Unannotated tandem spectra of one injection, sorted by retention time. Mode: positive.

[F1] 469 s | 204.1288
mz,intensity
105.0679,999
103.0452,195
86.0878,166
106.0419,150
114.0306,142
116.0510,113
102.0409,109
89.0340,107
164.0885,101
104.0511,91
120.0247,85
117.0592,77
108.0560,71
131.0486,67
151.0709,65
150.0618,63
158.1165,61
98.0798,49

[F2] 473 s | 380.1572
mz,intensity
380.1594,999
378.1742,256
266.0897,251
362.1448,108
267.0873,89
360.1359,73
94.0578,72
361.1362,64
136.0593,51
107.0546,38
346.0869,35
262.1332,34
308.0929,34
333.1050,32
303.1453,32
137.0629,31
299.1107,31
263.1082,30

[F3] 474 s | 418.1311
mz,intensity
114.0880,999
418.1313,453
138.1257,345
154.0737,133
127.0823,112
98.0557,103
211.1500,100
372.1228,89
110.0545,74
416.1671,67
183.1544,46
120.0748,41
283.1031,39
166.1225,37
155.1539,35
122.0859,28
105.0651,22
373.1378,22

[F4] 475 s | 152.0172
mz,intensity
97.0076,999
109.0755,925
107.0656,827
107.0118,752
95.0559,691
96.0092,567
134.0144,469
135.0407,469
99.0070,456
107.9924,432
104.9651,234
96.9538,160
132.0919,111

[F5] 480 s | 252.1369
mz,intensity
91.0468,999
136.0743,826
119.0448,675
95.0432,597
123.0417,399
107.0472,367
118.0590,109
137.0792,106
165.0638,98
108.0626,91
147.0517,77
120.0441,55
122.0049,53
96.0506,53
92.0547,47
94.0537,44
105.0617,42
109.0643,39

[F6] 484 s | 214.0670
mz,intensity
118.0398,999
136.0469,865
120.0531,289
115.0571,282
122.0611,190
146.0331,153
140.1189,122
137.0494,117
111.1034,110
107.0758,104
167.1373,101
133.0597,99
140.0478,96
116.0448,92
212.1441,92
94.0568,86
117.0210,86
113.0345,84

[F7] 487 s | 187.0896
mz,intensity
115.0473,999
116.0470,671
105.0346,393
126.0383,378
117.0575,303
89.0299,273
118.0623,219
125.0905,219
168.0770,209
104.0706,204
90.0225,194
100.0675,194
158.0548,179
130.0624,174
107.0684,164
120.0408,164
147.0571,134
96.0438,119

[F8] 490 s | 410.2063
mz,intensity
290.1566,999
392.1912,718
408.2102,588
291.1555,428
393.1909,351
391.1426,305
268.1043,190
275.1104,175
355.1160,173
377.1515,160
292.0558,156
288.1252,147
296.0885,145
292.1731,143
320.1407,139
323.0870,138
390.1367,138
364.1871,136

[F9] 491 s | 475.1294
mz,intensity
340.0810,999
341.0817,282
473.1615,253
457.1276,244
456.1939,98
280.0931,94
294.0811,81
264.0963,80
378.1024,77
324.0890,77
368.1166,77
342.1008,75
458.2173,74
286.0945,73
291.1270,73
455.1714,72
296.1057,70
339.0857,70

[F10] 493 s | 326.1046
mz,intensity
279.0729,999
282.1189,756
297.0869,621
300.1288,591
280.0920,427
324.1666,298
310.1058,246
120.0758,227
308.1278,227
281.1140,211
130.0535,200
105.0661,171
296.1366,171
136.0597,169
114.0928,166
292.1042,159
278.0796,152
103.0582,148

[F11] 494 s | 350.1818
mz,intensity
284.0879,999
348.1489,941
332.1604,653
136.0643,542
334.1108,355
329.0726,315
108.0457,313
266.0812,308
280.1004,303
331.1117,301
292.1040,236
311.0586,223
288.0928,216
121.0811,209
122.0550,206
120.0352,204
317.1354,204
321.1518,192

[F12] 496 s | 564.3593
mz,intensity
547.3304,999
548.3263,262
356.0692,205
562.1959,173
133.0815,98
493.1961,96
311.0691,91
357.0661,87
436.1360,80
415.2491,75
352.1147,73
316.1206,67
503.2921,62
538.2081,61
371.2208,55
547.1732,55
284.0724,55
267.0861,53

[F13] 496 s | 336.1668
mz,intensity
290.1573,999
334.1351,329
291.1639,238
318.1362,136
136.0605,127
273.1487,117
317.1389,102
251.0566,85
292.1708,83
319.0991,82
115.0570,67
299.0937,59
310.2062,52
276.0733,50
320.1233,50
263.1100,44
130.0628,43
91.0469,42

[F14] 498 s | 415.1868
mz,intensity
397.1750,999
398.1768,188
278.1368,155
96.0388,121
108.0419,116
109.0500,97
134.0583,86
243.0753,55
302.1372,55
122.0565,43
250.1445,42
135.0690,34
106.0615,29
260.1279,29
136.0630,29
279.1394,26
399.1747,26
146.0579,22

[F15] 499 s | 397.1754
mz,intensity
378.1578,999
381.1241,690
395.1665,680
380.1293,599
103.0495,522
377.1303,456
264.0888,442
302.1364,438
136.0542,427
117.0608,407
335.1411,407
382.0938,399
265.1157,378
287.1428,347
353.1207,316
270.0966,308
277.1031,308
276.1050,301

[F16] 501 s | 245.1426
mz,intensity
120.0788,999
103.0512,652
98.0519,209
154.0731,104
104.0538,96
121.0796,81
91.0491,63
105.0628,58
97.0421,46
125.0640,42
137.0699,40
131.0501,29
119.0640,28
118.0645,25
126.0702,22
115.0529,22
148.0792,21
153.0766,20

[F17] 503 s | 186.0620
mz,intensity
113.0246,999
112.0174,757
99.0150,209
144.0439,196
126.0319,175
115.0533,111
93.0273,88
186.0651,84
145.0559,74
134.0608,67
141.0781,67
95.0778,63
116.0408,59
130.0519,56
168.0827,43
114.1126,39
111.0478,37
114.0268,35

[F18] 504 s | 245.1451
mz,intensity
120.0775,999
103.0505,607
98.0523,205
154.0748,164
121.0791,102
104.0540,60
105.0667,57
137.0718,55
112.0229,51
125.0683,49
153.0648,45
91.0473,45
131.0470,41
148.0749,25
93.0609,24
126.0645,22
118.0603,20

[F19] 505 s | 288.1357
mz,intensity
125.0701,999
120.0418,245
132.0428,177
288.1387,126
118.0624,121
195.0814,99
126.0703,88
146.0623,54
94.0575,54
153.0582,41
128.0523,37
121.0428,32
91.0465,31
117.0488,31
105.0394,29
115.0564,29
98.0573,23
104.0443,21

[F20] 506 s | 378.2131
mz,intensity
378.2098,999
136.0594,140
360.1919,64
376.1489,35
120.0743,27
315.1498,27
361.1840,27
119.0384,19
362.1393,16
358.1378,15
359.1128,15
103.0480,13
334.0967,13
105.0651,13
98.0565,13
97.0266,12
263.1364,11
344.0931,10

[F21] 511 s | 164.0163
mz,intensity
105.0625,999
103.0477,342
106.0715,224
117.0542,115
104.0460,98
91.0355,92
123.0609,60
148.0844,55
104.9583,23

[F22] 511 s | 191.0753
mz,intensity
91.0476,999
103.0425,509
118.0580,509
105.0641,490
104.0453,443
117.0574,410
120.0480,405
147.0627,320
130.0467,278
128.0563,254
94.0633,236
146.0434,231
101.0356,226
122.0408,207
119.0410,184
121.0552,184
175.0842,155
102.0394,137

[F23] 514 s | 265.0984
mz,intensity
265.0964,999
140.0476,102
120.0773,54
167.0605,51
115.0533,30
103.0489,29
206.0897,26
141.0546,19
205.0805,18
247.0856,15
168.0699,13
219.0992,12
152.0627,10
207.0954,7
185.0775,6

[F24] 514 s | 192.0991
mz,intensity
103.0440,999
91.0449,875
121.0646,794
104.0324,492
118.0646,492
146.0556,337
105.0412,318
117.0473,306
164.0806,263
102.0435,256
94.0590,236
119.0886,221
130.0513,209
92.0490,159
135.0664,159
90.0315,155
101.0418,143
108.0719,143

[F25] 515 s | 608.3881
mz,intensity
591.3535,999
592.3496,325
265.0904,135
606.2257,84
397.2350,83
309.1918,75
353.2023,74
593.1995,66
136.0558,65
503.3039,61
369.1563,58
589.2268,58
277.1084,57
361.1458,56
547.3391,56
475.1248,53
410.1333,52
328.1409,49

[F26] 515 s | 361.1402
mz,intensity
359.1462,999
120.0741,593
342.1472,593
343.1529,514
345.1429,488
261.1236,465
282.0655,411
103.0517,368
130.0629,357
341.1183,308
274.1012,294
312.1286,280
344.1425,268
286.0512,240
215.1345,234
270.1033,234
288.1101,234
95.0404,214

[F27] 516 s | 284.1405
mz,intensity
130.0632,999
103.0491,210
284.1412,129
131.0670,100
267.1084,46
105.0654,33
132.0760,30
104.0513,25
117.0544,24

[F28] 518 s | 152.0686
mz,intensity
134.0526,999
96.0401,918
106.0842,779
95.0488,617
133.0552,349
105.0496,341
92.0385,333
109.0373,276
104.0609,235
114.9771,146
97.1361,130
107.1130,97

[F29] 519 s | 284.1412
mz,intensity
130.0631,999
103.0501,187
131.0658,122
284.1373,77
132.0772,37
128.0487,23
115.0526,23

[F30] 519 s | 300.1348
mz,intensity
300.1328,999
282.1212,838
130.0629,240
283.1245,212
267.1129,149
132.0429,84
284.1243,64
113.0659,42
272.1389,42
157.0796,42
103.0497,40
120.0739,35
104.0469,33
128.0465,33
106.0586,31
146.0583,27
118.0635,25
254.1263,23

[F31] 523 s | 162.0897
mz,intensity
105.0681,999
103.0510,432
91.0361,160
132.9983,94
129.0442,67
104.0522,59
104.9826,47
119.9976,44
125.0098,39

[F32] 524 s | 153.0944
mz,intensity
95.0579,999
123.0534,341
124.0533,322
97.0569,303
107.0472,278
99.0312,266
134.0526,266

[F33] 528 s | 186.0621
mz,intensity
126.0345,999
99.0198,216
112.0189,182
113.0263,122
127.0381,118
97.0042,84
128.0369,34
107.0853,25

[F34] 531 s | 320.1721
mz,intensity
136.0595,999
318.1293,423
119.0362,291
148.0554,270
318.2469,260
301.1186,238
304.0976,209
137.0541,171
275.1055,165
94.0390,160
129.0646,131
97.0591,118
93.0556,102
103.0509,100
104.0438,97
278.0991,96
118.0624,94
122.1119,90

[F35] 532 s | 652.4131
mz,intensity
635.3880,999
327.1587,273
636.3947,261
312.1259,176
650.2449,157
591.3347,130
415.1607,129
416.1455,125
314.1289,118
414.1454,98
328.1716,93
637.4101,90
313.0944,89
136.0661,86
306.0976,86
633.1472,85
547.3387,79
353.2198,77

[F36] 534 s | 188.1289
mz,intensity
126.0347,999
127.0410,334
97.0110,244
116.0574,244
118.0665,220
114.0201,170
112.0293,158
109.0888,145
85.9733,142
117.0556,139
103.0473,136
89.0316,130
104.0437,130
172.0331,130
129.0333,127
100.0730,124
99.0240,99
149.0512,99

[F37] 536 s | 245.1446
mz,intensity
120.0782,999
103.0502,419
98.0529,317
154.0740,107
121.0798,100
104.0535,40
91.0480,40
153.0670,40
125.0664,33
112.0224,29
105.0666,25
137.0695,24
97.0382,22
99.0562,22

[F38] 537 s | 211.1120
mz,intensity
115.0483,999
154.0658,608
98.0523,539
182.0940,355
129.0587,351
150.0903,340
140.0395,247
155.0697,243
114.0637,215
128.0511,200
181.0764,181
94.0607,179
127.0795,170
120.0795,144
121.0786,141
91.0486,126
105.0451,122
116.0586,120

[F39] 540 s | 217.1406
mz,intensity
105.0644,999
103.0504,619
115.0459,506
116.0461,403
94.0555,263
104.0457,216
131.9852,216
92.0456,206
146.0636,202
117.0412,178
121.0603,174
144.0712,169
93.0619,164
122.0184,160
91.0442,155
157.0886,155
170.0988,155
94.9976,150

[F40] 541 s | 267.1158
mz,intensity
265.0955,999
267.1192,597
106.0633,170
107.0834,101
112.0564,87
140.0472,76
103.0362,69
104.0435,69
130.0841,65
130.0125,63
129.0590,60
140.1074,60
146.0350,60
152.0772,60
173.0267,60
91.0504,59
120.0606,56
128.0738,56

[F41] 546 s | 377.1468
mz,intensity
360.1157,999
257.0997,908
377.1514,685
361.1216,230
282.0828,223
375.1461,158
300.0918,153
258.1028,121
317.1193,103
318.1097,84
274.1122,84
256.0974,75
334.1309,74
288.0903,72
283.0860,68
359.1795,67
103.0541,56
341.1245,53

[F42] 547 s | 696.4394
mz,intensity
696.4410,999
679.4178,722
453.2019,248
694.2664,247
680.4336,209
449.1947,198
452.2127,183
450.1866,162
322.1479,158
448.1859,137
373.1681,133
300.0886,132
319.1005,130
377.1270,125
371.1121,121
331.1654,116
307.0753,113
312.1353,111

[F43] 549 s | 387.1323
mz,intensity
268.0830,999
267.0746,747
387.1340,725
369.1200,319
269.0841,173
120.0423,110
370.1275,76
385.1491,61
148.0403,35
251.0767,31
122.0531,30
109.0559,30
274.0874,29
368.1562,25
133.0501,25
95.0304,24
108.0381,20

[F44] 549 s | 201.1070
mz,intensity
115.0476,999
103.0468,611
95.0335,453
117.0643,401
133.0978,289
114.0198,276
135.0807,270
146.0637,270
143.0656,256
102.0321,230
129.9991,217
131.0574,197
126.0514,191
129.0691,177
89.0264,138
156.0800,138
132.1090,105
97.9203,92

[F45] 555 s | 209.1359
mz,intensity
135.0920,999
123.0875,888
98.0545,538
121.0715,509
115.0486,467
108.0653,326
106.0615,322
122.0800,304
109.0718,298
103.0508,284
104.0458,223
107.0623,197
120.0667,176
132.0691,153
94.0571,148
133.0761,148
93.0522,143
149.1051,126

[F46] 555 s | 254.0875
mz,intensity
103.0543,999
104.0474,879
128.0583,767
133.0735,603
130.0685,551
102.0463,474
120.0779,457
145.0714,448
132.0841,431
136.0632,405
144.0697,405
93.0599,371
106.0622,362
107.0476,362
127.0515,345
167.0551,327
242.0894,327
252.0920,327

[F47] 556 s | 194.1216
mz,intensity
91.0500,999
121.0689,992
103.0462,971
105.0688,768
135.0888,685
108.0746,650
119.0550,510
93.0514,398
146.0305,342
120.0741,307
92.0557,300
123.0929,300
136.0725,286
168.0644,286
89.0347,280
110.0449,280
117.0353,265
107.0417,238

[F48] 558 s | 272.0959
mz,intensity
254.0798,999
103.0506,286
154.0647,205
255.0874,164
130.0596,133
115.0521,126
158.0611,124
128.0595,124
132.0437,107
104.0457,92
129.0609,88
146.0585,74
133.0507,60
256.0829,51
107.0453,48
117.0560,46
118.0611,45
102.0414,45

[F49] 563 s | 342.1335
mz,intensity
342.1319,999
325.1401,79
340.1503,67
324.0896,61
280.1008,56
308.0911,54
115.0500,43
130.0632,41
103.0426,39
93.0594,36
327.0874,30
117.0411,27
136.0709,26
282.0976,26
121.0550,25
122.0471,25
104.0587,24
110.0874,23

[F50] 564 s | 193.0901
mz,intensity
91.0473,999
103.0526,859
107.0558,572
94.0571,533
123.0898,380
115.0486,375
104.0467,336
102.0367,279
93.0378,255
106.0782,240
149.0226,240
131.0350,235
137.0713,207
121.0715,187
117.0468,178
147.0869,178
118.0583,168
133.1143,168

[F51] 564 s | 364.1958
mz,intensity
364.1958,999
346.1898,201
362.1443,104
136.0638,96
349.1194,50
348.1489,46
347.1601,45
277.1154,41
319.1302,41
94.0573,37
330.1469,37
345.1836,37
332.1048,36
107.0659,32
321.1276,31
129.0554,30
290.0899,29
294.1079,26

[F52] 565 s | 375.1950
mz,intensity
357.1680,999
373.1698,991
325.1067,742
339.1382,612
359.1019,557
121.0672,541
301.1079,541
105.0779,450
120.0738,415
103.0536,411
104.0440,407
313.1876,363
293.0902,328
269.1069,324
355.1111,312
122.0850,304
272.1097,288
283.1134,280

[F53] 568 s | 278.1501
mz,intensity
136.0536,999
119.0295,693
103.0538,661
120.0742,517
276.1221,460
130.0605,396
137.0415,350
105.0355,222
94.0358,148
143.0701,144
118.0471,142
115.0474,126
260.1053,121
101.0121,116
107.0432,114
258.1160,100
117.0574,98
261.0526,98

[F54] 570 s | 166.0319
mz,intensity
105.0653,999
97.0709,831
125.0646,640
95.0520,615
97.0059,533
166.0280,330
104.0443,238
107.0588,231
150.0520,200
92.0466,190
126.0614,178
106.0708,168
103.0528,155
118.0453,149
148.0686,127
124.9773,124
98.9941,120
124.0666,117

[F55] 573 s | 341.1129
mz,intensity
323.1001,999
341.1151,500
324.1069,258
295.1051,93
325.1094,78
296.1108,43
339.1868,39
103.0469,38
293.0926,35
91.0517,30
265.0985,30
311.0974,29
280.0698,26
279.1133,25
105.0612,25
322.1556,24
281.0799,24

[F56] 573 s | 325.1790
mz,intensity
136.0607,999
323.1798,254
120.0735,200
280.1208,189
119.0397,182
103.0490,158
308.1004,121
105.0599,112
309.1170,100
306.1312,92
107.0430,86
279.1029,77
307.1058,76
130.0629,74
137.0506,64
281.1110,64
138.0741,61
292.1060,57

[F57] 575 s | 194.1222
mz,intensity
121.0609,999
103.0499,568
91.0459,149
102.0388,105
122.0645,102
92.0496,43
98.0589,41
138.0838,34
93.0585,34
105.0638,31
107.0479,31
94.0585,22

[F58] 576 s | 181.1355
mz,intensity
106.0627,999
105.0406,500
120.0563,459
94.0509,426
109.0974,385
111.9911,360
92.0422,352
98.0679,352
121.0490,344
115.0485,328
108.0826,319
117.0461,319
91.0440,303
127.0357,262
103.0507,254
151.1127,254
96.0685,246
135.0833,246

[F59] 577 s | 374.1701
mz,intensity
372.1695,999
115.0487,483
358.1142,445
337.1216,382
301.1504,289
354.1328,273
355.1529,254
302.1389,251
325.1033,235
330.1288,232
357.1347,229
257.0912,218
355.0721,218
340.1367,210
299.1230,207
107.0485,199
284.1087,199
289.1001,197

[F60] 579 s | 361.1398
mz,intensity
301.1154,999
273.1254,951
343.1148,742
333.1396,582
283.1003,574
315.1364,444
302.1166,366
345.1309,318
359.1771,289
105.0682,256
344.1397,253
288.0966,213
255.1066,198
270.0857,198
103.0572,190
327.1193,181
334.1462,180
342.1410,168

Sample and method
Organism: Niallia circulans
Instrument: micrOTOF-Q II
Preparation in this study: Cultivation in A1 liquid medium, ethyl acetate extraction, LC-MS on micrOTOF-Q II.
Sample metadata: extract: ethyl acetate; medium: A1 liquid medium; material: culture extract
Project: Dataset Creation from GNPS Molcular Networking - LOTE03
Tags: Marine, Bacteria
